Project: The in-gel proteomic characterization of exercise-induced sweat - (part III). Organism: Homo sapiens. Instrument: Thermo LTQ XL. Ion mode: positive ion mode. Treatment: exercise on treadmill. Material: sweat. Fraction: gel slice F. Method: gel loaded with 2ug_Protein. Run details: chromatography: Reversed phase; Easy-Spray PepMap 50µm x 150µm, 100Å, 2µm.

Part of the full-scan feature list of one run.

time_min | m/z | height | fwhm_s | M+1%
41.15 | 1087.577 | 3.9e6 | 20 | 58
41.15 | 728.429 | 6.6e5 | 20 | -
41.15 | 544.291 | 3.3e5 | 20 | 47
41.15 | 665.365 | 1.7e5 | 20 | 68
41.15 | 1139.522 | 1.6e5 | 20 | 84
41.15 | 727.342 | 1.3e5 | 27 | -
41.34 | 937.477 | 8.6e5 | 27 | 100
41.47 | 799.823 | 6.6e5 | 32 | -
41.47 | 799.622 | 6.1e5 | 43 | 12
41.47 | 800.023 | 5.3e5 | 38 | -
41.47 | 800.224 | 3.9e5 | 23 | -
41.47 | 999.527 | 3.4e5 | 23 | -
41.47 | 799.422 | 2.9e5 | 23 | 55
41.47 | 999.277 | 2.8e5 | 23 | 77
41.47 | 1000.029 | 1.8e5 | 23 | -
41.47 | 999.026 | 1.2e5 | 23 | -
41.47 | 796.221 | 9.9e4 | 32 | -
41.73 | 1124.869 | 1.3e5 | 31 | -
42.01 | 871.680 | 4.1e6 | 31 | 7
42.01 | 871.430 | 3.9e6 | 31 | 78
42.01 | 871.179 | 2.1e6 | 23 | 88
42.01 | 544.291 | 5.1e5 | 23 | 59
42.01 | 1198.065 | 4.0e5 | 23 | 109
42.01 | 799.046 | 2.7e5 | 23 | 140
42.01 | 1161.236 | 2.3e5 | 23 | 152
42.01 | 843.456 | 1.2e5 | 40 | 45
42.01 | 990.522 | 9.7e4 | 40 | 65
42.12 | 1148.532 | 1.7e5 | 31 | 153
42.12 | 1055.491 | 1.5e5 | 31 | 144
42.12 | 1169.230 | 8.9e4 | 31 | -
42.39 | 1333.410 | 9.7e4 | 49 | 25
42.39 | 1333.809 | 8.6e4 | 71 | -
42.39 | 1333.208 | 8.2e4 | 63 | -
42.53 | 1025.479 | 3.0e5 | 23 | 64
42.65 | 895.203 | 1.4e5 | 32 | -
42.65 | 1034.247 | 1.1e5 | 32 | -
42.65 | 1118.754 | 9.0e4 | 40 | -
42.78 | 905.680 | 7.4e5 | 65 | 72
42.78 | 905.930 | 7.1e5 | 73 | -
42.78 | 905.431 | 3.9e5 | 65 | 89
42.78 | 1037.726 | 3.0e5 | 48 | 12
42.78 | 830.182 | 2.8e5 | 40 | -
42.78 | 830.583 | 2.2e5 | 48 | -
42.78 | 1037.476 | 2.2e5 | 57 | 120
42.78 | 830.784 | 1.9e5 | 48 | -
42.78 | 862.793 | 1.8e5 | 49 | -
42.78 | 997.213 | 1.6e5 | 40 | -
42.78 | 1038.227 | 1.4e5 | 48 | -
42.78 | 854.910 | 1.3e5 | 40 | -
42.78 | 798.172 | 1.3e5 | 40 | -
42.78 | 996.963 | 1.3e5 | 32 | 107
42.78 | 1078.240 | 1.3e5 | 49 | -
42.78 | 829.982 | 1.3e5 | 48 | 65
42.78 | 862.994 | 1.2e5 | 49 | -
42.78 | 862.593 | 1.2e5 | 48 | -
42.78 | 1037.225 | 1.0e5 | 48 | -
42.78 | 1077.990 | 9.5e4 | 49 | 117
42.78 | 997.714 | 9.2e4 | 40 | -
42.92 | 830.383 | 2.5e5 | 57 | 9
42.92 | 797.772 | 1.3e5 | 40 | -
42.92 | 797.972 | 1.2e5 | 40 | -
43.20 | 724.745 | 3.0e5 | 65 | 12
43.20 | 725.146 | 2.9e5 | 56 | -
43.20 | 724.545 | 1.6e5 | 49 | -
43.20 | 725.346 | 1.3e5 | 57 | -
43.20 | 1009.532 | 1.2e5 | 41 | -
43.33 | 724.946 | 2.7e5 | 57 | -
43.75 | 901.865 | 6.0e5 | 33 | -
43.75 | 902.065 | 4.8e5 | 33 | -
43.75 | 901.664 | 4.8e5 | 50 | -
43.75 | 902.265 | 3.9e5 | 33 | -
43.75 | 902.465 | 1.5e5 | 33 | -
43.75 | 901.461 | 1.1e5 | 25 | -
43.75 | 899.062 | 8.2e4 | 25 | -
44.16 | 930.151 | 2.3e6 | 36 | 104
44.16 | 929.984 | 1.5e6 | 36 | 170
44.16 | 1116.180 | 1.0e6 | 29 | -
44.16 | 1115.980 | 1.0e6 | 21 | -
44.16 | 1116.378 | 7.3e5 | 73 | -
44.16 | 1116.582 | 7.0e5 | 29 | -
44.16 | 1115.779 | 5.5e5 | 21 | 70
44.16 | 929.817 | 4.7e5 | 45 | -
44.16 | 797.419 | 1.1e5 | 28 | -
44.16 | 1394.974 | 1.0e5 | 21 | -
44.16 | 1394.721 | 8.6e4 | 36 | 91
44.28 | 801.741 | 1.1e7 | 28 | 138
44.28 | 748.361 | 1.1e6 | 28 | 42
44.28 | 1202.107 | 1.1e6 | 28 | 133
44.28 | 580.271 | 1.0e6 | 36 | 27
44.28 | 939.466 | 9.1e5 | 28 | 48
44.28 | 1309.688 | 9.0e5 | 28 | 66
44.28 | 604.308 | 7.4e5 | 28 | 67
44.28 | 1380.726 | 6.8e5 | 28 | 73
44.28 | 1139.583 | 6.6e5 | 28 | 59
44.28 | 1094.525 | 5.7e5 | 36 | 69
44.28 | 1052.551 | 4.1e5 | 36 | 61
44.28 | 632.818 | 3.7e5 | 28 | 49
44.28 | 1023.488 | 3.2e5 | 28 | 56
44.28 | 469.255 | 2.7e5 | 28 | 26
44.28 | 481.203 | 2.7e5 | 28 | -
44.28 | 825.424 | 2.7e5 | 36 | 48
44.28 | 597.313 | 2.6e5 | 20 | -
44.28 | 710.397 | 2.4e5 | 20 | -
44.28 | 732.877 | 2.0e5 | 45 | 65
44.28 | 795.737 | 2.0e5 | 20 | -
44.28 | 967.983 | 1.8e5 | 20 | 71
44.28 | 1508.784 | 1.8e5 | 20 | 83
44.28 | 655.347 | 1.7e5 | 28 | 72
44.28 | 1213.097 | 1.6e5 | 28 | 126
44.28 | 797.559 | 1.5e5 | 21 | -
44.28 | 552.276 | 1.2e5 | 28 | -
44.28 | 456.731 | 1.0e5 | 20 | -
44.28 | 790.398 | 9.9e4 | 20 | -
44.28 | 814.722 | 9.8e4 | 20 | -
44.28 | 598.806 | 9.3e4 | 20 | -
44.28 | 1116.053 | 8.1e4 | 28 | -
44.38 | 1196.605 | 2.6e6 | 28 | 66
44.38 | 547.766 | 1.0e6 | 28 | 67
44.38 | 895.430 | 7.2e5 | 28 | 49
44.38 | 512.247 | 5.4e5 | 28 | 52
44.38 | 796.069 | 4.8e5 | 28 | 93
44.38 | 723.871 | 2.0e5 | 28 | 83
44.38 | 448.218 | 2.0e5 | 28 | 41
44.38 | 676.334 | 1.9e5 | 28 | 72
44.38 | 1207.611 | 1.5e5 | 20 | 55
44.38 | 1219.772 | 1.4e5 | 28 | -
44.38 | 1179.758 | 1.1e5 | 29 | -
44.38 | 690.866 | 1.1e5 | 28 | 97
44.38 | 902.663 | 9.8e4 | 36 | -
44.38 | 903.952 | 9.2e4 | 36 | 92
44.38 | 754.895 | 9.2e4 | 28 | 91
44.38 | 867.434 | 8.7e4 | 28 | -
44.49 | 1179.258 | 2.0e5 | 29 | 31
44.49 | 1179.008 | 1.6e5 | 29 | 111
44.62 | 1114.753 | 8.9e4 | 53 | -
44.75 | 922.978 | 1.3e5 | 23 | -
44.75 | 1109.776 | 1.2e5 | 69 | -
44.87 | 927.485 | 4.5e6 | 30 | 95
44.87 | 927.318 | 3.0e6 | 30 | 160
44.87 | 1112.779 | 1.5e6 | 30 | -
44.87 | 1112.980 | 1.4e6 | 30 | -
44.87 | 1113.380 | 9.3e5 | 30 | -
44.87 | 930.816 | 9.0e5 | 105 | -
44.87 | 1112.579 | 7.9e5 | 30 | -
44.87 | 927.150 | 7.7e5 | 30 | -
44.87 | 924.648 | 3.6e5 | 30 | 138
44.87 | 1112.379 | 3.1e5 | 30 | -
44.87 | 931.150 | 2.6e5 | 105 | -
44.87 | 924.481 | 2.1e5 | 45 | 196
44.87 | 1110.834 | 1.7e5 | 22 | -
44.87 | 922.813 | 1.5e5 | 51 | -
44.87 | 806.411 | 1.4e5 | 30 | 121
44.87 | 1110.581 | 1.4e5 | 30 | 125
44.87 | 1110.177 | 1.3e5 | 38 | -
44.87 | 878.435 | 1.3e5 | 53 | 49
44.87 | 795.559 | 1.2e5 | 45 | -
44.87 | 1143.093 | 1.1e5 | 30 | -
44.87 | 795.704 | 1.0e5 | 45 | -
44.87 | 1109.975 | 1.0e5 | 69 | 42
44.87 | 1111.336 | 1.0e5 | 22 | -
44.87 | 779.950 | 9.9e4 | 22 | 51
44.87 | 1390.473 | 9.4e4 | 22 | 122
44.87 | 797.843 | 9.3e4 | 45 | -
44.87 | 924.315 | 9.3e4 | 52 | -
44.87 | 1110.371 | 9.1e4 | 66 | -
44.87 | 1142.844 | 8.5e4 | 45 | 171
44.87 | 922.145 | 8.4e4 | 46 | 95
44.87 | 795.418 | 7.9e4 | 22 | -
44.99 | 1116.978 | 1.6e5 | 52 | -
44.99 | 931.317 | 1.2e5 | 73 | -
44.99 | 1073.992 | 1.1e5 | 53 | 72
44.99 | 1117.177 | 9.4e4 | 46 | -
44.99 | 859.794 | 9.1e4 | 46 | -
44.99 | 892.205 | 9.0e4 | 29 | -
44.99 | 859.394 | 8.4e4 | 38 | -
45.12 | 901.931 | 7.7e5 | 54 | 8
45.12 | 901.683 | 7.0e5 | 54 | 78
45.12 | 901.431 | 3.9e5 | 54 | 77
45.12 | 1033.726 | 3.7e5 | 38 | 11
45.12 | 1033.476 | 3.3e5 | 46 | 97
45.12 | 827.183 | 2.6e5 | 46 | -
45.12 | 827.384 | 2.0e5 | 46 | -
45.12 | 826.983 | 1.9e5 | 46 | -
45.12 | 1033.226 | 1.6e5 | 31 | 98
45.12 | 827.583 | 1.3e5 | 38 | -
45.12 | 721.345 | 1.3e5 | 46 | -
45.12 | 827.785 | 1.2e5 | 38 | -
45.12 | 993.214 | 1.2e5 | 31 | 72
45.12 | 794.773 | 1.2e5 | 31 | 98
45.12 | 992.965 | 1.1e5 | 31 | 90
45.12 | 851.161 | 1.1e5 | 38 | -
45.12 | 850.910 | 1.0e5 | 46 | -
45.12 | 1074.242 | 1.0e5 | 53 | -
45.12 | 826.782 | 9.4e4 | 46 | -
45.12 | 859.594 | 8.5e4 | 61 | -
45.50 | 721.546 | 2.2e5 | 47 | -
45.50 | 721.746 | 2.1e5 | 47 | -
45.50 | 721.946 | 2.0e5 | 62 | -
45.50 | 925.981 | 9.9e4 | 93 | -
45.50 | 722.147 | 9.3e4 | 32 | -
45.63 | 1113.178 | 1.3e6 | 40 | 11
45.63 | 1113.579 | 5.9e5 | 85 | -
45.63 | 928.484 | 4.2e5 | 85 | -
45.63 | 1113.778 | 2.8e5 | 47 | -
45.63 | 928.650 | 2.2e5 | 109 | -
45.63 | 1113.979 | 2.2e5 | 55 | -
45.63 | 1143.591 | 1.2e5 | 47 | -
45.63 | 928.817 | 1.1e5 | 63 | -
45.63 | 1110.578 | 1.0e5 | 47 | 71
45.63 | 1067.352 | 9.5e4 | 32 | -
45.63 | 811.082 | 9.0e4 | 24 | 122
45.63 | 1111.332 | 8.0e4 | 32 | 73
45.77 | 1114.525 | 8.6e4 | 40 | 129
45.91 | 1154.696 | 6.1e5 | 32 | 9
45.91 | 1154.495 | 5.9e5 | 32 | -
45.91 | 1154.896 | 5.0e5 | 32 | -
45.91 | 1154.295 | 4.0e5 | 32 | 57
45.91 | 1155.097 | 3.4e5 | 32 | -
45.91 | 1442.868 | 1.5e5 | 40 | 50
45.91 | 1442.617 | 1.4e5 | 32 | 115
45.91 | 657.233 | 1.0e5 | 64 | -
46.30 | 1064.354 | 1.8e5 | 24 | -
46.30 | 1064.554 | 1.8e5 | 24 | -
46.30 | 1064.154 | 1.6e5 | 33 | -
46.70 | 1175.258 | 1.6e5 | 32 | 21
46.70 | 1175.009 | 1.4e5 | 32 | 103
46.70 | 1175.759 | 1.1e5 | 40 | -
47.38 | 1087.577 | 2.0e5 | 25 | -
48.07 | 1092.523 | 1.2e5 | 25 | -
48.07 | 1092.272 | 1.1e5 | 25 | 106
48.07 | 1438.618 | 8.2e4 | 41 | 169
48.20 | 1151.697 | 3.7e5 | 49 | 5
48.20 | 1151.096 | 2.6e5 | 41 | 67
48.20 | 1151.898 | 2.5e5 | 41 | -
48.20 | 1150.896 | 8.7e4 | 41 | -
48.34 | 1151.497 | 4.5e5 | 41 | 11
48.34 | 1151.297 | 4.0e5 | 41 | -
48.34 | 1438.869 | 1.1e5 | 41 | 109
51.12 | 1028.082 | 2.0e5 | 26 | 26
51.12 | 990.546 | 1.4e5 | 26 | 26
51.12 | 1028.583 | 1.1e5 | 26 | -
51.12 | 991.047 | 8.5e4 | 26 | -
51.41 | 950.497 | 8.6e4 | 25 | 91
51.95 | 657.234 | 8.1e4 | 57 | 31
52.63 | 505.333 | 8.7e4 | 65 | 24
56.37 | 1359.317 | 1.1e5 | 32 | 37
56.37 | 657.234 | 8.8e4 | 40 | 28
56.90 | 563.375 | 2.7e5 | 55 | 29
56.90 | 541.394 | 1.1e5 | 55 | 27
58.24 | 371.257 | 1.4e5 | 30 | -
58.36 | 407.300 | 2.1e5 | 43 | -
58.59 | 657.478 | 1.0e6 | 21 | 37
58.71 | 415.211 | 2.4e6 | 22 | 27
58.71 | 432.237 | 5.8e5 | 22 | -
58.71 | 437.192 | 9.9e4 | 29 | -
58.83 | 715.520 | 1.7e6 | 24 | -
58.96 | 774.565 | 2.8e5 | 46 | -
60.09 | 804.276 | 1.2e5 | 25 | 51
60.78 | 1010.480 | 1.6e5 | 25 | 13
60.78 | 1010.229 | 1.3e5 | 25 | 100
